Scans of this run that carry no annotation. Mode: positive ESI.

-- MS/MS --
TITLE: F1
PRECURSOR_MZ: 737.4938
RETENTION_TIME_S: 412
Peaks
735.488 : 100 | 737.494 : 11

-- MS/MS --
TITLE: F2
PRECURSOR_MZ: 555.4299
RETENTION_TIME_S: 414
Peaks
89.060 : 2 | 133.086 : 3 | 255.232 : 100 | 256.236 : 17
257.238 : 2 | 537.400 : 15 | 538.404 : 5 | 555.430 : 7

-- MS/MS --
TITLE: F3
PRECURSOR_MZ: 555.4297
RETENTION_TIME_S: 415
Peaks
89.059 : 3 | 133.086 : 3 | 255.232 : 100 | 256.236 : 17
537.400 : 14 | 538.404 : 4 | 555.429 : 6

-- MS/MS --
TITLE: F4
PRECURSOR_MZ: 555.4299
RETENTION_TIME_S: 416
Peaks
89.059 : 2 | 133.086 : 3 | 255.232 : 100 | 256.235 : 17
537.400 : 15 | 538.404 : 5 | 555.430 : 7

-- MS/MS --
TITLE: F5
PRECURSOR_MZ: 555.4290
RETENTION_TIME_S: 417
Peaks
89.059 : 3 | 133.086 : 3 | 255.232 : 100 | 256.236 : 16
537.400 : 16 | 538.403 : 5 | 555.430 : 7

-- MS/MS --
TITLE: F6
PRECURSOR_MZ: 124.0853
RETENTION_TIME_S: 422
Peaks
85.023 : 5 | 124.087 : 100

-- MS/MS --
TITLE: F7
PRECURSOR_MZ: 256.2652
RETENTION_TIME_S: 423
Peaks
83.088 : 1 | 85.063 : 1 | 88.076 : 2 | 95.086 : 1
102.092 : 3 | 109.099 : 2 | 117.071 : 1 | 130.124 : 2
133.098 : 1 | 135.122 : 1 | 144.140 : 1 | 150.127 : 1
161.132 : 1 | 214.251 : 2 | 239.253 : 1 | 256.264 : 100

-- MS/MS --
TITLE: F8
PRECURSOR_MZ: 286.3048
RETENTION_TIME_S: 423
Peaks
85.100 : 100 | 95.084 : 30 | 97.109 : 52 | 99.109 : 30
139.148 : 37 | 171.120 : 32 | 193.178 : 39 | 240.239 : 32
268.308 : 45 | 284.301 : 28

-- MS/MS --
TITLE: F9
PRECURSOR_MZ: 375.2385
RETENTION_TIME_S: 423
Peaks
106.048 : 6 | 133.100 : 8 | 146.110 : 7 | 174.012 : 13
177.171 : 9 | 189.156 : 6 | 193.123 : 7 | 199.130 : 30
227.202 : 18 | 243.158 : 6 | 243.197 : 7 | 251.181 : 6
255.232 : 100 | 256.226 : 7 | 261.184 : 5 | 275.197 : 6
279.230 : 6 | 311.272 : 11 | 319.311 : 7 | 328.843 : 9
337.213 : 9 | 339.273 : 7 | 345.155 : 9 | 357.281 : 10
361.305 : 9 | 364.258 : 6 | 373.284 : 11 | 373.312 : 11

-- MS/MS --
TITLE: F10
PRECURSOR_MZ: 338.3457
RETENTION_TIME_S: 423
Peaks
93.071 : 65 | 95.086 : 57 | 111.040 : 65 | 151.026 : 51
192.143 : 81 | 204.137 : 54 | 210.077 : 100 | 249.053 : 59
262.148 : 81 | 268.258 : 43 | 305.142 : 57 | 319.301 : 65
336.291 : 57

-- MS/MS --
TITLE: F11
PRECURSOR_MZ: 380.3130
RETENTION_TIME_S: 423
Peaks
100.078 : 10 | 117.092 : 4 | 118.084 : 22 | 125.133 : 4
165.162 : 3 | 165.877 : 5 | 181.043 : 4 | 190.078 : 5
201.144 : 3 | 213.092 : 3 | 218.112 : 2 | 227.200 : 11
231.141 : 3 | 243.096 : 3 | 248.115 : 4 | 254.772 : 2
255.231 : 100 | 255.983 : 2 | 256.234 : 33 | 257.238 : 6
266.164 : 3 | 268.294 : 2 | 291.233 : 3 | 307.305 : 2
310.201 : 3 | 315.272 : 5 | 321.245 : 2 | 335.303 : 2
352.160 : 3 | 360.348 : 3 | 361.287 : 3 | 363.289 : 3
364.315 : 3 | 367.281 : 3 | 378.338 : 2 | 380.308 : 13

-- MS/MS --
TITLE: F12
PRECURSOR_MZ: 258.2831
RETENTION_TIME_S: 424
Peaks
93.069 : 19 | 99.111 : 32 | 102.090 : 24 | 144.909 : 35
145.069 : 32 | 195.171 : 21 | 201.114 : 24 | 240.149 : 14
240.232 : 29 | 256.264 : 100

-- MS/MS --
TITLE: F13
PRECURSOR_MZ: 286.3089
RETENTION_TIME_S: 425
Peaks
99.115 : 7 | 122.068 : 10 | 186.130 : 7 | 199.136 : 13
241.916 : 10 | 267.272 : 7 | 269.190 : 10 | 284.288 : 9
286.310 : 100

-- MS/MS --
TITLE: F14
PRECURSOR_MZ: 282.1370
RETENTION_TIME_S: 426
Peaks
77.037 : 7 | 89.057 : 7 | 155.149 : 8 | 157.123 : 11
161.064 : 7 | 169.080 : 10 | 178.975 : 10 | 195.081 : 8
199.085 : 7 | 200.086 : 20 | 207.089 : 9 | 208.095 : 14
209.105 : 18 | 213.093 : 7 | 215.105 : 10 | 216.122 : 8
219.089 : 7 | 221.111 : 8 | 222.118 : 54 | 223.123 : 14
229.117 : 9 | 237.103 : 8 | 241.124 : 63 | 243.120 : 12
251.714 : 7 | 252.126 : 84 | 253.133 : 29 | 259.132 : 19
264.125 : 13 | 264.906 : 8 | 265.131 : 18 | 273.130 : 11
274.127 : 8 | 282.137 : 100

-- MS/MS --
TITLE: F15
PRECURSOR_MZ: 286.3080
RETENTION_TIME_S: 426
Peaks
83.084 : 5 | 85.100 : 9 | 157.089 : 5 | 199.131 : 21
199.842 : 3 | 252.205 : 5 | 256.031 : 6 | 268.311 : 4
269.312 : 7 | 284.336 : 3 | 286.309 : 100

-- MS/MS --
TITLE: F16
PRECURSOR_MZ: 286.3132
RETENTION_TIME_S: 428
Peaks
85.100 : 65 | 107.088 : 48 | 132.090 : 52 | 199.142 : 100
202.896 : 48 | 244.903 : 59 | 252.141 : 61 | 255.135 : 61
257.217 : 41 | 268.259 : 70 | 268.313 : 54 | 284.297 : 59

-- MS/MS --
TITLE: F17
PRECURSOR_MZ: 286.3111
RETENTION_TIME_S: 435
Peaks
129.103 : 5 | 221.090 : 5 | 226.217 : 5 | 227.227 : 4
243.232 : 10 | 267.236 : 9 | 268.310 : 7 | 270.058 : 5
284.283 : 9 | 284.332 : 5 | 286.308 : 100

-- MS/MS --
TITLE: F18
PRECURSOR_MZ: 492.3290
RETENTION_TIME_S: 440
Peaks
85.100 : 3 | 89.059 : 10 | 113.104 : 2 | 131.093 : 2
133.085 : 7 | 139.094 : 2 | 171.136 : 10 | 172.141 : 4
177.113 : 9 | 221.134 : 3 | 239.237 : 4 | 243.167 : 2
244.156 : 2 | 283.264 : 100 | 284.267 : 18 | 309.196 : 3
352.237 : 2 | 473.373 : 3 | 490.384 : 3

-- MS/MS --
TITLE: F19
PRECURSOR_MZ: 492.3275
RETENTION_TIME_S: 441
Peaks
81.070 : 4 | 85.102 : 3 | 89.059 : 16 | 95.084 : 3
102.069 : 2 | 109.100 : 5 | 133.085 : 17 | 149.130 : 3
166.091 : 2 | 171.140 : 3 | 177.111 : 3 | 177.165 : 2
188.104 : 4 | 199.127 : 3 | 199.169 : 4 | 210.120 : 2
221.140 : 5 | 239.236 : 5 | 283.263 : 100 | 284.268 : 31
285.272 : 2 | 362.215 : 3 | 377.233 : 3 | 471.341 : 3
489.415 : 2 | 490.415 : 3

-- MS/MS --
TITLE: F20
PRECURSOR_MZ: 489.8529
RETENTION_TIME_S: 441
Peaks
85.101 : 3 | 89.058 : 7 | 102.053 : 3 | 109.103 : 2
133.087 : 12 | 165.093 : 2 | 171.139 : 5 | 177.108 : 4
221.141 : 4 | 239.233 : 3 | 281.254 : 3 | 283.263 : 100
284.232 : 3 | 284.264 : 18 | 411.306 : 3 | 415.353 : 3
488.298 : 10

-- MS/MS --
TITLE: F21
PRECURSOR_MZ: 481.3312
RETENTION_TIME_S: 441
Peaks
89.060 : 17 | 109.102 : 2 | 133.085 : 15 | 134.091 : 3
177.112 : 12 | 178.116 : 2 | 199.126 : 3 | 221.137 : 4
239.240 : 5 | 283.264 : 100 | 284.266 : 17 | 285.269 : 5
479.334 : 3

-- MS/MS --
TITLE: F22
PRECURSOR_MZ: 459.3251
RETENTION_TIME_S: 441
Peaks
81.069 : 2 | 87.046 : 2 | 89.060 : 20 | 95.085 : 3
131.069 : 2 | 133.084 : 13 | 134.089 : 3 | 155.100 : 4
177.111 : 5 | 221.138 : 5 | 239.236 : 6 | 283.264 : 100
284.265 : 12 | 457.354 : 9

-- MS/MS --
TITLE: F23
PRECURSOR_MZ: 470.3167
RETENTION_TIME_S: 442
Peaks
83.087 : 2 | 89.061 : 11 | 133.086 : 9 | 136.120 : 3
144.080 : 3 | 159.071 : 2 | 177.114 : 8 | 188.072 : 3
188.102 : 2 | 199.130 : 2 | 210.117 : 2 | 239.152 : 3
239.236 : 12 | 240.245 : 3 | 283.212 : 2 | 283.264 : 100
284.268 : 21 | 285.273 : 3 | 351.707 : 2 | 375.184 : 2
460.306 : 2 | 468.315 : 6 | 468.420 : 4 | 470.319 : 4

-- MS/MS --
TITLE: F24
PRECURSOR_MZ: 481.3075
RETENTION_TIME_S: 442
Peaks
81.071 : 2 | 89.060 : 14 | 95.086 : 4 | 102.066 : 3
133.087 : 12 | 144.077 : 4 | 159.099 : 3 | 166.098 : 3
177.113 : 12 | 199.128 : 3 | 210.116 : 2 | 221.137 : 4
239.232 : 2 | 265.187 : 3 | 283.211 : 3 | 283.264 : 100
284.267 : 26 | 285.273 : 3 | 351.205 : 3 | 479.333 : 3
481.307 : 84

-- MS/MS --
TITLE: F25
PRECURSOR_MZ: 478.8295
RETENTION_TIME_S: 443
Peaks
89.060 : 15 | 98.982 : 3 | 133.086 : 10 | 166.091 : 3
177.111 : 3 | 210.121 : 3 | 221.141 : 2 | 239.235 : 4
240.242 : 3 | 283.263 : 100 | 284.266 : 26 | 351.205 : 4
377.215 : 3 | 413.245 : 2 | 433.830 : 2 | 455.257 : 2
470.323 : 4 | 477.289 : 2

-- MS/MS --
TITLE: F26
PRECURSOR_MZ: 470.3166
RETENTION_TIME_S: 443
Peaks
83.088 : 3 | 84.080 : 6 | 85.103 : 3 | 87.048 : 3
89.060 : 13 | 97.100 : 4 | 109.099 : 4 | 110.110 : 2
131.072 : 3 | 133.084 : 4 | 135.092 : 2 | 137.131 : 4
144.085 : 4 | 146.059 : 2 | 155.008 : 2 | 188.068 : 11
188.102 : 2 | 189.147 : 3 | 199.108 : 3 | 203.120 : 2
205.098 : 11 | 210.112 : 2 | 217.130 : 3 | 239.238 : 7
283.265 : 100 | 284.266 : 32 | 290.252 : 3 | 291.243 : 2
309.205 : 2 | 351.199 : 2 | 351.231 : 2 | 429.259 : 2
455.314 : 2 | 467.321 : 3 | 468.420 : 3

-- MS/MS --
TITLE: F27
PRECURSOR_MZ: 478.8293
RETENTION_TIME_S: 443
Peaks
81.036 : 2 | 81.074 : 2 | 87.045 : 7 | 89.059 : 21
131.069 : 3 | 133.085 : 4 | 144.076 : 3 | 171.136 : 4
177.116 : 7 | 178.116 : 2 | 188.105 : 3 | 199.131 : 5
199.168 : 5 | 221.140 : 3 | 239.217 : 4 | 239.239 : 12
282.254 : 2 | 283.195 : 3 | 283.264 : 100 | 284.268 : 26
285.273 : 2 | 309.193 : 2 | 336.814 : 3 | 459.282 : 2
470.320 : 10 | 470.829 : 3 | 476.408 : 2 | 476.451 : 2
477.317 : 3

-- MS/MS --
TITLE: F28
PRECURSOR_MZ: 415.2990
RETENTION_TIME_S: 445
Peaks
80.053 : 8 | 81.068 : 4 | 83.084 : 12 | 89.057 : 26
95.086 : 18 | 96.077 : 4 | 102.064 : 6 | 109.097 : 4
113.059 : 4 | 117.093 : 4 | 119.090 : 4 | 124.084 : 4
133.084 : 36 | 134.094 : 6 | 139.053 : 5 | 151.147 : 5
173.131 : 4 | 175.118 : 4 | 177.111 : 14 | 179.122 : 5
221.134 : 7 | 240.150 : 4 | 240.240 : 6 | 261.140 : 5
283.264 : 100 | 284.267 : 13 | 286.265 : 4 | 295.251 : 4
355.298 : 5 | 365.249 : 5 | 397.125 : 5 | 397.308 : 3
412.757 : 6 | 413.264 : 13 | 413.313 : 6 | 413.482 : 4

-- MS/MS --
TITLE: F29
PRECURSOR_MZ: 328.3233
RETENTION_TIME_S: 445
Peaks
85.102 : 12 | 99.079 : 5 | 109.099 : 5 | 173.043 : 6
177.114 : 5 | 189.071 : 4 | 213.167 : 6 | 247.816 : 4
266.251 : 3 | 287.318 : 5 | 294.317 : 3 | 310.310 : 5
311.274 : 3 | 311.310 : 15 | 312.311 : 8 | 326.298 : 3
326.382 : 16 | 328.321 : 100

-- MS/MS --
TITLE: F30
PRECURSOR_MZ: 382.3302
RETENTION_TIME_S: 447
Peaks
83.086 : 10 | 87.043 : 8 | 97.066 : 8 | 109.103 : 6
118.086 : 100 | 119.090 : 8 | 125.136 : 8 | 133.090 : 13
135.117 : 7 | 139.139 : 10 | 149.126 : 6 | 173.154 : 7
196.115 : 6 | 198.138 : 6 | 209.080 : 6 | 210.139 : 10
244.207 : 5 | 261.189 : 6 | 265.253 : 6 | 266.261 : 9
297.255 : 9 | 335.172 : 7 | 336.322 : 24 | 356.373 : 11
364.318 : 9 | 364.347 : 9 | 365.296 : 6 | 380.718 : 8
382.327 : 65

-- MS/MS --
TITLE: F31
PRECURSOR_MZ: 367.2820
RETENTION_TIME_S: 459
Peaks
81.066 : 4 | 84.079 : 3 | 87.046 : 1 | 111.119 : 2
121.103 : 4 | 123.116 : 2 | 125.133 : 2 | 147.115 : 7
149.137 : 2 | 161.132 : 2 | 163.977 : 2 | 173.136 : 2
175.144 : 2 | 176.132 : 1 | 189.842 : 1 | 193.156 : 2
225.098 : 2 | 227.103 : 2 | 245.228 : 2 | 257.227 : 2
259.248 : 2 | 281.041 : 1 | 285.012 : 2 | 287.277 : 4
287.815 : 1 | 296.327 : 1 | 323.309 : 2 | 323.933 : 2
349.307 : 1 | 349.352 : 2 | 365.294 : 3 | 365.325 : 3
367.283 : 100

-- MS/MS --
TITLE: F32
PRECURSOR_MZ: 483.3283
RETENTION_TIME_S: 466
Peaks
481.349 : 100 | 483.332 : 36

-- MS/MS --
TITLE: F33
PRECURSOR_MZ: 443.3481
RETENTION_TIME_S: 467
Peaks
79.049 : 11 | 83.049 : 15 | 95.086 : 9 | 97.063 : 14
108.092 : 7 | 109.066 : 20 | 109.100 : 8 | 118.074 : 8
131.087 : 11 | 133.103 : 15 | 135.115 : 11 | 137.132 : 10
159.119 : 15 | 161.098 : 8 | 161.136 : 7 | 163.148 : 21
165.092 : 12 | 185.139 : 10 | 189.166 : 9 | 191.102 : 9
193.081 : 9 | 201.162 : 7 | 227.179 : 9 | 229.163 : 9
233.228 : 8 | 247.164 : 9 | 255.228 : 20 | 265.253 : 15
286.144 : 10 | 297.220 : 8 | 347.166 : 10 | 365.285 : 13
383.296 : 8 | 427.380 : 11 | 441.357 : 20 | 443.351 : 100

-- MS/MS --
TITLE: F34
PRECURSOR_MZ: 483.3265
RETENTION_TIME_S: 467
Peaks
98.981 : 2 | 160.854 : 2 | 292.963 : 2 | 313.273 : 2
391.360 : 2 | 481.351 : 100 | 481.570 : 2 | 483.328 : 34

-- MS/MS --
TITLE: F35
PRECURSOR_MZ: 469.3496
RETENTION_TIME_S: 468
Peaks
84.080 : 3 | 93.068 : 4 | 125.131 : 4 | 137.131 : 4
146.059 : 6 | 149.142 : 6 | 159.089 : 6 | 171.140 : 8
179.174 : 5 | 187.036 : 14 | 187.145 : 4 | 188.045 : 6
188.064 : 10 | 191.177 : 4 | 202.099 : 4 | 205.100 : 7
207.173 : 5 | 285.692 : 5 | 297.217 : 4 | 323.286 : 4
342.288 : 5 | 349.083 : 6 | 356.344 : 4 | 385.274 : 4
411.454 : 4 | 420.381 : 4 | 425.360 : 5 | 426.958 : 4
434.018 : 5 | 444.402 : 4 | 453.221 : 4 | 467.258 : 7
467.295 : 4 | 467.327 : 4 | 467.365 : 5 | 469.348 : 100

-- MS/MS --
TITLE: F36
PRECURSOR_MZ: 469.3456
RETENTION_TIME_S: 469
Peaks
81.065 : 3 | 84.079 : 4 | 87.041 : 3 | 95.085 : 4
97.103 : 4 | 121.099 : 3 | 133.083 : 4 | 135.119 : 4
142.065 : 4 | 147.079 : 4 | 147.121 : 3 | 170.060 : 4
177.117 : 4 | 187.029 : 4 | 188.082 : 5 | 189.147 : 3
192.009 : 4 | 227.205 : 8 | 233.221 : 3 | 239.153 : 5
248.184 : 5 | 274.791 : 7 | 276.229 : 3 | 285.110 : 4
311.287 : 4 | 377.235 : 3 | 395.315 : 4 | 405.374 : 3
407.240 : 4 | 409.325 : 7 | 415.325 : 3 | 466.325 : 8
466.375 : 5 | 466.484 : 7 | 467.304 : 8 | 469.348 : 100

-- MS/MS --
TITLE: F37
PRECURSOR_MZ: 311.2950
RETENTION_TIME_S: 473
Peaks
81.069 : 10 | 85.066 : 11 | 95.088 : 13 | 112.122 : 8
117.090 : 10 | 121.108 : 13 | 122.902 : 6 | 123.116 : 10
128.080 : 6 | 135.117 : 8 | 139.157 : 11 | 155.056 : 7
170.117 : 7 | 179.153 : 14 | 271.262 : 9 | 290.263 : 8
311.291 : 100

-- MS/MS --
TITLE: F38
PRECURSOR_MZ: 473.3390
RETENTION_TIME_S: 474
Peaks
87.043 : 4 | 89.059 : 29 | 111.074 : 2 | 131.070 : 5
133.085 : 22 | 146.093 : 2 | 164.109 : 2 | 171.135 : 14
172.138 : 2 | 177.113 : 15 | 190.124 : 2 | 199.174 : 7
206.093 : 2 | 217.263 : 2 | 221.134 : 4 | 227.204 : 12
228.206 : 8 | 238.861 : 2 | 252.161 : 2 | 265.163 : 2
267.270 : 5 | 284.255 : 2 | 311.295 : 100 | 312.297 : 20
441.279 : 2 | 456.365 : 2 | 470.354 : 8 | 471.284 : 2
471.341 : 4

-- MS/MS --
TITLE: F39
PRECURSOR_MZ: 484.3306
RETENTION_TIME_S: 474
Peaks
81.070 : 3 | 85.099 : 4 | 89.060 : 7 | 95.087 : 3
97.102 : 3 | 99.118 : 2 | 102.066 : 2 | 113.132 : 2
130.067 : 2 | 133.085 : 12 | 166.090 : 3 | 171.140 : 3
177.113 : 4 | 188.109 : 4 | 193.198 : 2 | 219.194 : 2
227.202 : 4 | 241.138 : 2 | 243.155 : 2 | 254.145 : 2
267.264 : 5 | 310.943 : 2 | 311.295 : 100 | 312.298 : 29
351.204 : 2 | 375.218 : 2 | 393.215 : 2 | 445.419 : 2
448.979 : 3 | 464.275 : 3 | 465.287 : 2 | 481.301 : 4
481.348 : 5 | 482.353 : 6

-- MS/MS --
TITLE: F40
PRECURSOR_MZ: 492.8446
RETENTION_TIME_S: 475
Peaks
85.103 : 2 | 87.042 : 2 | 89.059 : 11 | 95.085 : 5
123.115 : 2 | 133.085 : 18 | 155.098 : 2 | 171.136 : 5
177.112 : 8 | 265.166 : 3 | 267.268 : 5 | 297.285 : 2
311.294 : 100 | 312.298 : 13 | 353.216 : 2 | 484.335 : 5

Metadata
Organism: Homo sapiens
Instrument: maXis
Study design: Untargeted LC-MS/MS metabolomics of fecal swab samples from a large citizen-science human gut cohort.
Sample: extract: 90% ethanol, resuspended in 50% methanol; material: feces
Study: AmericanGut3K dataset
Accession: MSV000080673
